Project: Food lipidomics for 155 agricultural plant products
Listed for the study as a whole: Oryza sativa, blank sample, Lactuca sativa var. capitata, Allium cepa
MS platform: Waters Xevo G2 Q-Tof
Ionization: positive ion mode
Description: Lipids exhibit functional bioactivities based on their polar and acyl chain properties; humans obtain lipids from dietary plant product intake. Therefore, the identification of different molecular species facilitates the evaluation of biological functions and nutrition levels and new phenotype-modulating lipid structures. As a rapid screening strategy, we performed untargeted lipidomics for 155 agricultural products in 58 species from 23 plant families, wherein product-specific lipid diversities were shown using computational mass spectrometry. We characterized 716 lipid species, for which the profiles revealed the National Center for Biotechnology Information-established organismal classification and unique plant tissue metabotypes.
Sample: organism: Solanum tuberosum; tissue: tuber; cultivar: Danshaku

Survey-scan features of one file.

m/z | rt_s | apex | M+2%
183.153 | 787 | 2.7e2 | -
200.060 | 788 | 3.7e2 | -
146.981 | 788 | 2.7e2 | -
182.985 | 788 | 2.6e2 | -
167.015 | 789 | 3.0e2 | -
690.504 | 791 | 3.1e2 | -
146.984 | 792 | 3.7e2 | -
190.955 | 792 | 8.0e2 | -
391.288 | 792 | 3.2e2 | -
207.159 | 792 | 2.9e2 | -
188.958 | 792 | 7.7e2 | -
170.127 | 793 | 5.2e2 | -
197.006 | 793 | 3.3e2 | -
146.980 | 794 | 3.7e2 | -
200.059 | 794 | 3.3e2 | -
182.990 | 795 | 2.7e2 | -
197.002 | 795 | 4.5e2 | -
169.136 | 796 | 2.5e2 | -
190.958 | 796 | 7.1e2 | -
128.107 | 796 | 4.8e2 | -
188.955 | 796 | 5.3e2 | -
156.141 | 797 | 2.8e2 | -
151.092 | 797 | 2.6e2 | -
188.961 | 797 | 7.0e2 | -
170.131 | 797 | 4.6e2 | -
103.956 | 797 | 3.0e2 | -
147.929 | 798 | 5.6e2 | -
149.924 | 798 | 5.1e2 | -
186.046 | 798 | 2.6e2 | -
197.004 | 798 | 6.0e2 | -
190.961 | 799 | 5.5e2 | -
171.147 | 801 | 7.7e2 | -
182.986 | 801 | 3.0e2 | -
183.151 | 802 | 2.2e2 | -
149.933 | 803 | 7.7e2 | -
170.128 | 803 | 5.2e2 | -
190.959 | 803 | 7.9e2 | -
103.956 | 804 | 2.8e2 | -
147.934 | 804 | 6.8e2 | -
170.131 | 805 | 4.7e2 | -
128.111 | 805 | 3.4e2 | -
197.001 | 805 | 2.7e2 | -
149.927 | 805 | 3.9e2 | -
129.107 | 806 | 2.7e2 | -
199.004 | 806 | 2.3e2 | -
171.149 | 806 | 8.3e2 | -
197.005 | 806 | 4.0e2 | -
309.228 | 806 | 3.8e2 | -
146.981 | 807 | 7.3e2 | -
170.131 | 807 | 6.0e2 | -
182.986 | 807 | 3.8e2 | -
149.938 | 808 | 3.4e2 | -
103.959 | 809 | 3.7e2 | -
197.001 | 810 | 6.0e2 | -
155.975 | 810 | 3.5e2 | -
140.001 | 812 | 2.2e2 | -
103.954 | 813 | 2.6e2 | -
196.999 | 814 | 5.5e2 | -
139.119 | 815 | 2.5e2 | -
169.133 | 816 | 4.4e2 | -
171.150 | 816 | 8.0e2 | -
170.127 | 817 | 5.6e2 | -
188.959 | 817 | 6.9e2 | -
155.978 | 817 | 3.1e2 | -
128.110 | 817 | 2.9e2 | -
197.003 | 818 | 4.6e2 | -
171.141 | 819 | 2.7e2 | -
146.118 | 820 | 3.1e2 | -
147.929 | 820 | 6.4e2 | -
103.954 | 820 | 2.6e2 | -
149.929 | 821 | 7.9e2 | -
155.975 | 822 | 2.7e2 | -
118.087 | 823 | 2.2e2 | -
190.959 | 823 | 6.6e2 | -
197.004 | 823 | 3.7e2 | -
171.150 | 823 | 6.0e2 | -
196.999 | 824 | 3.8e2 | -
146.982 | 824 | 6.6e2 | -
234.059 | 824 | 2.9e2 | -
170.132 | 825 | 5.3e2 | -
199.181 | 825 | 2.7e2 | -
171.152 | 825 | 6.5e2 | -
146.985 | 826 | 4.0e2 | -
141.095 | 826 | 2.9e2 | -
149.932 | 827 | 8.1e2 | -
190.952 | 828 | 2.7e2 | -
182.985 | 829 | 5.0e2 | -
169.133 | 830 | 2.3e2 | -
207.157 | 830 | 2.3e2 | -
170.132 | 830 | 4.1e2 | -
190.958 | 831 | 7.6e2 | -
391.285 | 831 | 2.5e2 | -
129.101 | 831 | 2.8e2 | -
170.128 | 832 | 5.3e2 | -
190.959 | 833 | 7.6e2 | -
103.956 | 835 | 2.4e2 | -
241.205 | 835 | 2.3e2 | -
155.976 | 835 | 2.3e2 | -
149.930 | 836 | 7.7e2 | -
170.131 | 836 | 5.0e2 | -
129.102 | 837 | 2.7e2 | -
155.109 | 837 | 7.1e2 | -
170.128 | 838 | 3.9e2 | -
182.986 | 838 | 2.3e2 | -
169.138 | 838 | 2.2e2 | -
190.958 | 840 | 7.7e2 | -
156.110 | 840 | 3.0e2 | -
128.109 | 841 | 2.4e2 | -
188.955 | 842 | 7.6e2 | -
146.982 | 842 | 4.9e2 | -
199.174 | 842 | 2.2e2 | -
149.929 | 842 | 6.3e2 | -
171.150 | 843 | 6.6e2 | -
155.980 | 843 | 2.2e2 | -
183.140 | 844 | 3.8e2 | -
190.961 | 845 | 8.2e2 | -
171.155 | 845 | 2.7e2 | -
188.959 | 845 | 5.1e2 | -
147.937 | 845 | 4.5e2 | -
199.178 | 846 | 2.3e2 | -
170.129 | 848 | 4.3e2 | -
155.979 | 849 | 2.3e2 | -
149.021 | 851 | 2.6e2 | -
144.981 | 851 | 5.8e2 | -
187.133 | 852 | 5.6e2 | -
198.163 | 854 | 2.4e2 | -
129.102 | 854 | 2.2e2 | -
149.025 | 854 | 4.7e2 | -
199.173 | 854 | 4.0e2 | -
155.976 | 854 | 2.2e2 | -
141.091 | 855 | 4.0e2 | -
295.213 | 855 | 2.8e2 | -
171.137 | 855 | 3.4e2 | -
391.276 | 855 | 2.2e2 | -
197.003 | 855 | 4.6e2 | -
188.960 | 856 | 8.3e2 | -
169.137 | 856 | 2.8e2 | -
196.999 | 858 | 3.7e2 | -
207.165 | 858 | 2.7e2 | -
197.009 | 858 | 3.1e2 | -
146.976 | 858 | 3.3e2 | -
170.133 | 859 | 6.8e2 | -
171.151 | 859 | 7.5e2 | -
167.100 | 859 | 2.3e2 | -
170.138 | 860 | 2.5e2 | -
188.956 | 861 | 5.7e2 | -
129.103 | 861 | 2.2e2 | -
169.132 | 861 | 3.0e2 | -
188.960 | 863 | 6.0e2 | -
182.985 | 865 | 2.8e2 | -
190.960 | 867 | 4.9e2 | -
391.289 | 868 | 3.3e2 | -
215.021 | 869 | 3.4e2 | -
